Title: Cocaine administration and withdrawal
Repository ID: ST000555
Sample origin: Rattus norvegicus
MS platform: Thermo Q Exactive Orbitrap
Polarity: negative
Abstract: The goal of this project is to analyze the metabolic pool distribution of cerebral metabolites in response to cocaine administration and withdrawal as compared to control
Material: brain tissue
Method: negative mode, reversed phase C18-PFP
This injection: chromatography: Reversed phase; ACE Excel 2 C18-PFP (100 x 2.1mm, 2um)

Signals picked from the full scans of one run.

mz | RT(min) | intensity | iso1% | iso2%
670.4 | 0.72 | 8.5e4 | 36 | -
515.0 | 0.72 | 1.1e5 | 19 | -
502.6 | 0.72 | 7.1e4 | - | -
91.0 | 0.73 | 2.8e6 | 3 | -
135.0 | 0.73 | 3.1e5 | 6 | 6
779.7 | 0.73 | 7.8e4 | 20 | 7
183.0 | 0.73 | 7.6e4 | - | -
773.2 | 0.73 | 6.4e4 | - | -
509.0 | 0.74 | 2.0e5 | 25 | 9
154.0 | 0.75 | 6.1e5 | - | -
341.0 | 0.75 | 4.2e5 | 12 | -
496.1 | 0.75 | 1.4e5 | 26 | -
161.0 | 0.75 | 1.3e5 | - | -
682.9 | 0.75 | 1.1e5 | 31 | -
611.9 | 0.75 | 9.2e4 | 26 | 9
114.0 | 0.75 | 5.0e5 | 8 | -
375.1 | 0.75 | 7.7e4 | - | -
253.1 | 0.80 | 1.2e6 | 10 | 2
507.0 | 0.80 | 1.1e5 | 24 | 10
427.0 | 0.81 | 1.1e5 | 22 | 4
173.1 | 0.82 | 1.8e5 | - | -
677.1 | 0.83 | 9.8e4 | 31 | 8
503.1 | 0.84 | 8.1e5 | 18 | 5
389.1 | 0.87 | 1.5e5 | 20 | 3
116.0 | 0.87 | 5.6e5 | 6 | 1
179.0 | 0.90 | 1.5e5 | 9 | -
304.0 | 0.91 | 7.9e4 | 14 | -
382.1 | 0.94 | 6.4e5 | 17 | 3
665.0 | 0.94 | 5.5e5 | 29 | 8
151.0 | 0.94 | 5.1e5 | 8 | 1
817.0 | 0.94 | 1.8e5 | 32 | 8
533.8 | 0.94 | 1.4e5 | 24 | 5
415.2 | 0.98 | 8.2e4 | 17 | 5
196.0 | 0.98 | 6.9e4 | - | -
665.1 | 1.02 | 5.1e5 | 27 | 7
283.1 | 1.02 | 8.3e4 | 14 | 2
305.0 | 1.03 | 8.1e4 | 11 | 3
111.0 | 1.05 | 7.4e4 | - | -
181.0 | 1.05 | 1.7e5 | 8 | -
243.1 | 1.06 | 7.2e4 | 11 | -
192.0 | 1.07 | 6.5e4 | - | -
151.0 | 1.08 | 6.1e5 | 11 | 5
349.2 | 1.08 | 9.9e4 | 16 | 5
148.0 | 1.09 | 1.8e5 | 8 | -
979.1 | 1.09 | 1.0e5 | 50 | 19
976.0 | 1.10 | 6.5e4 | 46 | 24
827.1 | 1.15 | 1.1e6 | 29 | 9
183.0 | 1.16 | 8.4e4 | - | -
755.1 | 1.17 | 9.0e4 | 31 | 7
827.1 | 1.21 | 8.1e5 | - | -
135.0 | 1.25 | 7.6e4 | 8 | -
989.1 | 1.30 | 1.1e6 | 39 | 14
223.0 | 1.31 | 7.4e4 | 12 | -
242.1 | 1.33 | 1.7e5 | 14 | -
737.3 | 1.38 | 1.5e5 | 21 | 5
236.1 | 1.38 | 9.8e4 | 15 | -
130.0 | 1.39 | 6.7e5 | 7 | 1
818.4 | 1.39 | 4.0e5 | - | -
278.1 | 1.40 | 3.4e5 | 11 | 3
557.0 | 1.40 | 1.6e5 | 24 | 9
900.4 | 1.40 | 8.9e4 | 13 | -
819.0 | 1.40 | 8.7e4 | - | -
980.5 | 1.40 | 2.6e5 | - | -
521.9 | 1.42 | 1.3e5 | 23 | -
243.0 | 1.43 | 1.1e6 | 10 | 3
486.9 | 1.43 | 6.5e5 | 20 | 5
111.0 | 1.43 | 5.2e5 | - | -
133.1 | 1.44 | 7.9e5 | 8 | 1
374.0 | 1.44 | 7.9e4 | 14 | -
377.0 | 1.44 | 7.6e4 | 17 | -
130.0 | 1.45 | 1.0e6 | 6 | -
179.1 | 1.45 | 1.0e5 | 8 | 2
461.9 | 1.45 | 1.3e5 | 20 | 4
310.0 | 1.45 | 8.1e4 | 13 | 9
218.1 | 1.46 | 1.7e6 | 10 | 2
437.0 | 1.47 | 4.0e5 | 18 | 4
232.0 | 1.47 | 9.3e4 | 10 | 8
384.2 | 1.49 | 7.4e4 | 18 | -
204.0 | 1.49 | 6.4e4 | 12 | -
247.1 | 1.50 | 8.0e4 | 12 | 6
443.2 | 1.51 | 2.0e5 | 24 | 6
216.0 | 1.54 | 7.4e4 | 11 | -
405.1 | 1.56 | 2.0e5 | 18 | 4
673.1 | 1.56 | 1.5e5 | - | -
267.1 | 1.57 | 2.8e6 | 12 | 2
535.0 | 1.57 | 4.4e5 | 26 | 5
802.8 | 1.57 | 2.9e5 | 37 | -
275.1 | 1.57 | 1.4e5 | 12 | -
283.1 | 1.60 | 1.9e5 | 13 | 3
380.2 | 1.60 | 1.3e5 | 17 | 4
412.1 | 1.61 | 9.6e4 | 20 | 9
282.1 | 1.62 | 7.6e5 | - | -
565.0 | 1.62 | 7.5e4 | 26 | -
170.0 | 1.62 | 7.5e4 | - | -
203.0 | 1.63 | 8.2e4 | 10 | 11
274.1 | 1.67 | 1.2e5 | 16 | 4
210.0 | 1.68 | 1.6e5 | 11 | -
176.0 | 1.70 | 6.3e4 | 13 | -
369.1 | 1.72 | 1.6e5 | 18 | 4
314.1 | 1.72 | 6.5e4 | 18 | -
416.2 | 1.77 | 8.4e4 | 20 | 19
208.0 | 1.78 | 7.5e4 | 11 | -
369.2 | 1.81 | 1.8e5 | 18 | 4
292.1 | 1.82 | 7.5e5 | 14 | 2
585.0 | 1.82 | 7.2e5 | 26 | 6
207.1 | 1.82 | 1.3e5 | - | -
584.4 | 1.82 | 8.8e4 | - | -
900.0 | 1.82 | 8.8e4 | 53 | -
233.0 | 1.85 | 3.1e5 | - | -
296.1 | 1.86 | 1.1e5 | 16 | 5
364.2 | 1.86 | 6.6e4 | 19 | 6
411.1 | 1.89 | 6.3e4 | 18 | 10
172.1 | 1.93 | 1.1e6 | 9 | 1
249.1 | 1.93 | 7.1e4 | 21 | -
188.1 | 1.94 | 1.7e5 | 10 | -
171.2 | 1.94 | 7.5e4 | - | -
164.0 | 1.96 | 1.5e6 | 10 | 1
274.0 | 1.96 | 4.6e5 | 13 | 6
516.3 | 1.96 | 6.4e4 | 42 | 26
434.1 | 1.97 | 7.7e4 | 18 | 8
217.0 | 1.98 | 9.0e4 | - | -
694.6 | 2.01 | 8.2e4 | 21 | 4
345.1 | 2.02 | 8.2e4 | 15 | 8
258.0 | 2.07 | 1.7e5 | 13 | -
173.0 | 2.07 | 1.1e5 | 12 | 11
235.1 | 2.07 | 7.1e4 | 17 | -
518.2 | 2.08 | 1.8e5 | 28 | 7
188.0 | 2.13 | 4.8e5 | 11 | 1
326.1 | 2.13 | 2.8e5 | 17 | 3
514.9 | 2.13 | 1.3e5 | 26 | -
144.0 | 2.13 | 8.5e4 | 11 | -
683.0 | 2.15 | 6.7e4 | 40 | 13
712.3 | 2.16 | 1.3e5 | - | -
356.2 | 2.16 | 1.7e6 | 17 | 3
712.9 | 2.16 | 9.8e5 | 31 | 12
564.9 | 2.17 | 4.9e5 | 26 | -
722.0 | 2.17 | 1.4e5 | 41 | 10
395.2 | 2.17 | 6.7e4 | 33 | 8
208.1 | 2.18 | 3.3e6 | 12 | 2
417.1 | 2.18 | 7.6e5 | 24 | 5
365.1 | 2.18 | 5.1e5 | 18 | 4
207.2 | 2.18 | 3.7e5 | - | -
686.4 | 2.18 | 2.4e5 | 34 | 5
416.3 | 2.18 | 2.3e5 | - | -
573.9 | 2.18 | 1.9e5 | 36 | -
648.4 | 2.18 | 1.5e5 | 49 | 23
564.1 | 2.18 | 9.4e4 | - | -
573.3 | 2.18 | 6.8e4 | - | -
412.1 | 2.19 | 3.3e5 | 34 | 9
272.1 | 2.19 | 1.0e5 | 17 | 9
638.3 | 2.19 | 7.2e4 | 55 | -
411.3 | 2.19 | 6.8e4 | - | -
549.1 | 2.19 | 6.6e4 | 45 | -
544.1 | 2.20 | 2.4e5 | 36 | 7
203.1 | 2.20 | 2.7e6 | 18 | 2
407.0 | 2.20 | 8.6e5 | 23 | 4
633.3 | 2.20 | 1.8e5 | 52 | 27
429.2 | 2.20 | 8.1e4 | 27 | 9
241.2 | 2.21 | 8.4e4 | 15 | 6
222.0 | 2.21 | 7.9e4 | 14 | 3
356.2 | 2.25 | 1.9e5 | 17 | 6
249.1 | 2.29 | 2.1e5 | 12 | 3
701.6 | 2.29 | 1.3e5 | - | -
176.1 | 2.30 | 7.2e4 | 12 | 4
194.1 | 2.32 | 3.3e5 | 11 | -
814.5 | 2.43 | 3.2e5 | 41 | 11
224.0 | 2.46 | 7.6e4 | - | -
231.1 | 2.46 | 6.8e4 | 14 | -
202.1 | 2.53 | 6.8e4 | 14 | -
414.1 | 2.62 | 1.9e5 | 22 | 5
389.1 | 2.64 | 2.7e5 | 20 | 10
236.1 | 2.71 | 7.3e4 | - | -
414.1 | 2.74 | 1.8e5 | 26 | 5
186.9 | 2.75 | 1.4e5 | 8 | 5
400.1 | 2.78 | 4.9e5 | 23 | 4
800.9 | 2.78 | 1.1e5 | 46 | 17
739.0 | 2.83 | 9.3e4 | 20 | 5
396.5 | 2.90 | 1.4e5 | - | -
419.1 | 2.90 | 1.0e5 | 27 | -
198.0 | 2.91 | 5.0e6 | 11 | -
200.0 | 2.91 | 1.6e6 | 9 | 1
396.9 | 2.91 | 7.9e5 | 38 | -
398.9 | 2.91 | 5.0e5 | 26 | 24
821.0 | 2.91 | 9.7e4 | 46 | -
471.1 | 2.91 | 9.4e4 | 33 | 17
620.2 | 2.91 | 8.7e4 | 37 | -
618.2 | 2.91 | 7.8e4 | 42 | -
818.9 | 2.91 | 7.1e4 | 54 | -
421.1 | 2.91 | 7.0e4 | 24 | 20
362.1 | 2.93 | 2.4e5 | 17 | 4
736.0 | 2.93 | 1.0e5 | 43 | -
360.1 | 2.94 | 7.1e5 | 20 | -
783.5 | 2.94 | 2.5e5 | 40 | -
245.1 | 2.94 | 1.9e5 | 17 | 1
605.9 | 2.94 | 1.1e5 | 31 | -
720.9 | 2.94 | 2.8e5 | 47 | -
723.0 | 2.94 | 2.2e5 | 32 | 23
785.4 | 2.99 | 7.0e4 | 52 | 19
255.1 | 3.01 | 7.7e5 | 14 | 2
750.9 | 3.01 | 2.9e5 | 36 | 15
